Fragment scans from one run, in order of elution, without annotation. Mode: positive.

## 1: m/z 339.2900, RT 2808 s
above 15% of base peak: 109.1470,135.1468,149.1716,265.3285,321.3669
below 15%: 95.1111,107.1444,123.0865,137.1723,167.1831,185.2126,195.2194,205.2320,268.2959,322.3991

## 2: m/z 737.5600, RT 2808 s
above 15% of base peak: 475.4417,550.7488,552.7439,601.8141,679.7844,719.6670
below 15%: 154.9709,184.0431,211.2243,283.3275,303.3509,339.3950,401.3991,419.4529,449.4196,455.4728,527.7434,529.5479,551.6945,565.6998,583.4980,639.6694,661.5887,663.6759,678.6554,681.7990,720.7949

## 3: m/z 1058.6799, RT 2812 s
above 15% of base peak: 554.8236,572.8352,734.7518,896.8241,1040.9397
below 15%: 573.5532,716.9551,763.8781,802.7302,809.6317,864.8918,879.1324,895.2996,998.3494,1042.1174

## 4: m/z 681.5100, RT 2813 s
above 15% of base peak: 184.0731,185.0768,186.0774
below 15%: 187.0809

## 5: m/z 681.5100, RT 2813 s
above 15% of base peak: 184.1350,185.1227,186.0966
below 15%: 187.0795,663.7380

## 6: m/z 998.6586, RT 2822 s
above 15% of base peak: 494.6980,512.5959,674.7880,836.7377
below 15%: 513.4230,674.1025,879.7661,980.7717,981.6597

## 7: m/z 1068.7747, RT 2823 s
above 15% of base peak: 227.2007,255.2319,283.2635
below 15%: 111.0442

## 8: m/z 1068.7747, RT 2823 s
above 15% of base peak: 227.2407,255.2476,283.3383,1051.9189
below 15%: 255.8610

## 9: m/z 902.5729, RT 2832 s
above 15% of base peak: 184.0733,227.2002,228.2046,817.4939
below 15%: 97.9509,133.0856,199.1675,215.8336,241.9233,255.2303,308.9715,309.2797,447.3073,467.9338,470.7210,618.2726,646.5971,659.3516,872.9335,890.5104

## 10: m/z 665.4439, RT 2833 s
above 15% of base peak: 541.6577,607.5217,608.5961,609.5392,647.7346
below 15%: 184.1198,347.3394,471.5163,551.6717,552.5042,553.5193,605.7041,619.5015,621.8167,629.8699,630.7036,646.9338,648.8148

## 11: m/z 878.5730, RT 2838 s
above 15% of base peak: 287.1315
below 15%: 309.3250,537.4956,597.5308,615.7983,623.4980,693.8311,695.8604,700.8241,791.7697,793.7640,807.6095,818.8824,819.9951,820.8463,834.9065,843.8887,847.0320,860.9266,861.8549,870.8350

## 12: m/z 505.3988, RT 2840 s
above 15% of base peak: 449.4678,469.7099,487.5966
below 15%: 341.6924,365.4434,377.7186,408.4050,417.4603,426.4467,460.7222,463.4002,497.2601

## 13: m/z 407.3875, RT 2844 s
above 15% of base peak: 95.0856,97.1012,109.0648,109.1012,111.0803,111.1168,113.0597,123.0804,123.1168,127.0752,137.0960,137.1323,141.0908,151.1115,151.1479,155.1065,165.1272,165.1635,169.1218,179.1430,179.1792,389.3779,407.3935
below 15%: 121.1010,193.1584,193.1944,197.1532,361.3821

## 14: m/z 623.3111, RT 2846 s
above 15% of base peak: 322.1366,606.3562
below 15%: 567.5012,604.8991

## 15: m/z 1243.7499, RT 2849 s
above 15% of base peak: 929.9082,971.4893,1208.0701,1209.1656,1225.4293,1226.0897
below 15%: 453.2260,537.8230,653.7856,723.7012,777.3798,827.7877,839.7927,877.6198,879.9795,915.6890,931.0447,952.2374,962.0485,1026.0764,1040.9659,1045.9127,1070.3801,1075.3274,1170.1055,1184.2651,1199.3285,1227.2533

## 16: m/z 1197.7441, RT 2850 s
above 15% of base peak: 305.3658,335.7665,582.8039,590.7028,597.6768,616.3934,627.4421,663.5804,722.7306,737.9459,765.8972,854.8838,873.6017,879.8469,884.8950,888.9004,899.7981,969.8010,1008.2610,1040.0623,1057.4037,1079.8953,1110.8275,1138.0713,1159.9103,1170.3883,1180.2821,1181.2166

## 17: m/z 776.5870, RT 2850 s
above 15% of base peak: 184.0731,227.2002,255.2315

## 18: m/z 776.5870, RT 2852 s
above 15% of base peak: 184.1320,227.2888,717.7441,758.9120,759.8033
below 15%: 228.0725,256.1789,450.4869,504.6549,522.4876,591.7222,593.7631,635.7813,680.1060,705.4631,716.7761,718.7367,758.0275

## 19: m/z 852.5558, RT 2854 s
above 15% of base peak: 184.0970,311.3839,437.6729,527.4341,586.6709,603.8998,669.5425,698.5914,750.7749,766.0685,767.7345,793.8545,819.0112,834.7843,836.1091
below 15%: 243.1359,287.1850,496.4941,498.4188,601.9017,710.7822,752.9436,765.2987,766.7834,780.6202,792.8374,802.8162,808.0869

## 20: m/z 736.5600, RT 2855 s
above 15% of base peak: 550.7002,551.7350,678.6847
below 15%: 184.1480,549.7590,638.7137,693.7521,702.0406,718.6921,719.7610

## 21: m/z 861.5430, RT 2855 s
above 15% of base peak: 479.2098,497.3482,501.4451,519.7524,575.7354,581.4865,601.8152,676.9873,715.6521,843.8508
below 15%: 307.2383,499.4122,505.2303,536.7214,537.8366,579.6222,584.2112,600.5012,611.9717,619.7099,651.6748,699.7734,720.8346,777.1077,801.9850,807.0151,828.8016,844.9497

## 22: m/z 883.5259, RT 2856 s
above 15% of base peak: 283.1334,601.7449,623.7492
below 15%: 283.9866,621.7524,622.7168,641.7092

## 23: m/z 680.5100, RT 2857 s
above 15% of base peak: 184.0733,185.0770
below 15%: 186.0777

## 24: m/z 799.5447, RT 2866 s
above 15% of base peak: 339.3891,363.3809,627.7190,701.8452,712.6221,740.7083,781.7642
below 15%: 184.1193,337.3709,365.1876,457.3445,461.4767,475.4131,529.3108,614.7495,616.7699,645.7439,659.9462,683.8074,705.8137,725.6562,739.7201,741.7917,743.7943,763.7306,764.8286,767.7830,782.7548

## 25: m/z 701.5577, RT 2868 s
above 15% of base peak: 184.2189
below 15%: 641.6796,642.6862,683.8228

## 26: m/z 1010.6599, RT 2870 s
above 15% of base peak: 506.6734,992.9357,993.9110
below 15%: 263.3279,309.3598,386.3320,392.1509,401.3903,524.6582,529.5298,633.5031,668.8171,672.6311,674.1526,759.9741,808.8876,830.8335,849.0724,870.8746,875.8848,878.7296,890.9332,917.3549,940.0046,950.9165,953.0283,976.0747,980.4774

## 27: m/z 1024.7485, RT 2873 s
above 15% of base peak: 227.2005,255.2317,283.2633
below 15%: 111.0441

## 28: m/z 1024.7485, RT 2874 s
above 15% of base peak: 227.2387,255.2884,283.3084,1007.9115
below 15%: 284.2144

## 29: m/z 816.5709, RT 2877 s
above 15% of base peak: 184.1286,631.8190,782.7927,798.8862,799.7668
below 15%: 185.1632,460.4155,506.7001,534.4938,562.4705,574.1908,575.7176,599.6512,615.5992,644.8064,674.7661,679.4078,704.8660,718.9731,729.6885,731.8165,739.7762,753.8468,758.8273,770.5822,780.9799,784.9449,808.4513

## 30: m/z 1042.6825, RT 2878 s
above 15% of base peak: 538.7888,556.6780,718.8230,880.8639,951.7899
below 15%: 557.3200,821.5034,1025.0198

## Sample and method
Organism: Homo sapiens
Instrument: LTQ Orbitrap Velos
Time: 0 h
Method: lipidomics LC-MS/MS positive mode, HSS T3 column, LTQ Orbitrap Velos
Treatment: icMERS-CoV infection
Material: primary human airway epithelial cells
Data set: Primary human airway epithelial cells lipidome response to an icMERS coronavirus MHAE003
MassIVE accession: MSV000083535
